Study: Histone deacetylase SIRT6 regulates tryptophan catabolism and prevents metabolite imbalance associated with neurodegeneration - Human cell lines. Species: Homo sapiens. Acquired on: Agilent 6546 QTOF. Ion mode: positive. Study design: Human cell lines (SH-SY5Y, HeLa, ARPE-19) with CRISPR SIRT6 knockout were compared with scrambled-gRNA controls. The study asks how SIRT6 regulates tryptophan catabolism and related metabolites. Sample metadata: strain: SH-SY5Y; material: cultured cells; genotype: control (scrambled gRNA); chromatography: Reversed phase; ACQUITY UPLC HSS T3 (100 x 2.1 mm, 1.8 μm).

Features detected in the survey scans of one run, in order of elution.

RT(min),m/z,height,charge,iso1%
0.54,159.006,1.2e4,-,-
1.16,93.602,8.1e4,-,-
1.16,194.762,4.5e4,3,26
1.16,85.088,2.4e4,-,-
1.16,102.616,1.8e4,-,-
1.16,123.120,1.4e4,-,-
1.16,240.448,1.3e4,-,-
1.18,245.233,6.5e4,1,15
1.18,145.049,4.7e4,-,-
1.18,176.091,3.4e4,-,-
1.18,145.607,2.8e4,-,-
1.18,85.028,2.6e4,-,-
1.18,154.612,2.4e4,-,-
1.18,172.180,2.0e4,-,-
1.18,58.065,2.0e4,-,-
1.18,685.280,1.9e4,-,-
1.18,213.103,1.7e4,-,-
1.18,136.602,1.6e4,-,-
1.18,205.437,1.5e4,3,31
1.18,353.539,1.4e4,-,-
1.18,178.120,1.4e4,-,-
1.18,294.117,1.2e4,-,-
1.20,377.676,2.2e4,2,42
1.20,458.702,2.1e4,2,51
1.20,109.596,2.0e4,-,-
1.20,306.137,2.0e4,-,-
1.22,139.963,2.5e4,-,-
1.22,355.974,2.5e4,2,39
1.22,97.968,2.4e4,-,-
1.22,335.461,2.2e4,2,32
1.22,142.960,1.6e4,-,-
1.22,65.073,1.3e4,-,-
1.25,255.940,1.1e5,-,-
1.25,141.006,7.0e4,1,16
1.25,190.979,3.5e4,-,-
1.25,149.952,3.3e4,-,-
1.25,183.987,3.1e4,-,-
1.25,271.916,3.1e4,-,-
1.25,296.965,3.0e4,-,-
1.25,354.128,3.0e4,2,42
1.25,83.036,2.5e4,-,-
1.25,256.940,2.5e4,-,-
1.25,170.041,2.4e4,-,-
1.25,257.937,2.2e4,-,-
1.25,192.976,1.9e4,-,-
1.25,79.586,1.8e4,-,-
1.25,151.949,1.7e4,-,-
1.25,146.497,1.6e4,-,-
1.25,79.991,1.6e4,-,-
1.25,93.503,1.3e4,-,-
1.25,153.948,1.2e4,-,-
1.25,194.975,1.2e4,-,-
1.27,77.993,1.0e5,-,-
1.27,115.123,6.7e4,-,-
1.27,169.045,5.8e4,1,21
1.27,62.023,5.8e4,-,-
1.27,89.107,4.9e4,-,-
1.27,325.627,4.8e4,2,41
1.27,50.988,4.0e4,-,-
1.27,98.096,3.3e4,-,-
1.27,84.080,2.9e4,-,-
1.27,320.217,2.7e4,-,-
1.27,114.987,2.4e4,-,-
1.27,234.181,1.8e4,-,-
1.27,95.545,1.7e4,-,-
1.27,70.012,1.6e4,-,-
1.27,132.998,1.5e4,-,-
1.27,359.614,1.4e4,2,67
1.27,129.146,1.4e4,-,-
1.27,86.594,1.3e4,-,-
1.27,263.932,1.2e4,-,-
1.29,156.014,9.6e4,1,16
1.29,82.537,9.4e4,-,-
1.29,133.059,6.3e4,-,-
1.29,72.080,6.2e4,-,-
1.29,132.076,6.1e4,-,-
1.29,103.123,6.1e4,-,-
1.29,263.145,5.1e4,-,-
1.29,200.076,4.8e4,-,-
1.29,51.985,4.4e4,-,-
1.29,61.509,4.2e4,-,-
1.29,298.096,4.2e4,-,-
1.29,82.013,4.1e4,-,-
1.29,131.521,4.1e4,-,-
1.29,399.143,4.1e4,-,-
1.29,67.021,4.1e4,-,-
1.29,143.997,3.3e4,-,-
1.29,70.979,3.1e4,-,-
1.29,82.518,3.0e4,-,-
1.29,93.011,2.4e4,-,-
1.29,90.526,2.2e4,-,-
1.29,302.624,2.2e4,2,49
1.29,63.003,2.2e4,-,-
1.29,83.536,2.1e4,-,-
1.29,96.011,2.0e4,-,-
1.29,254.986,1.9e4,-,-
1.29,98.034,1.6e4,-,-
1.29,130.134,1.6e4,-,-
1.29,185.023,1.6e4,-,-
1.29,68.016,1.5e4,-,-
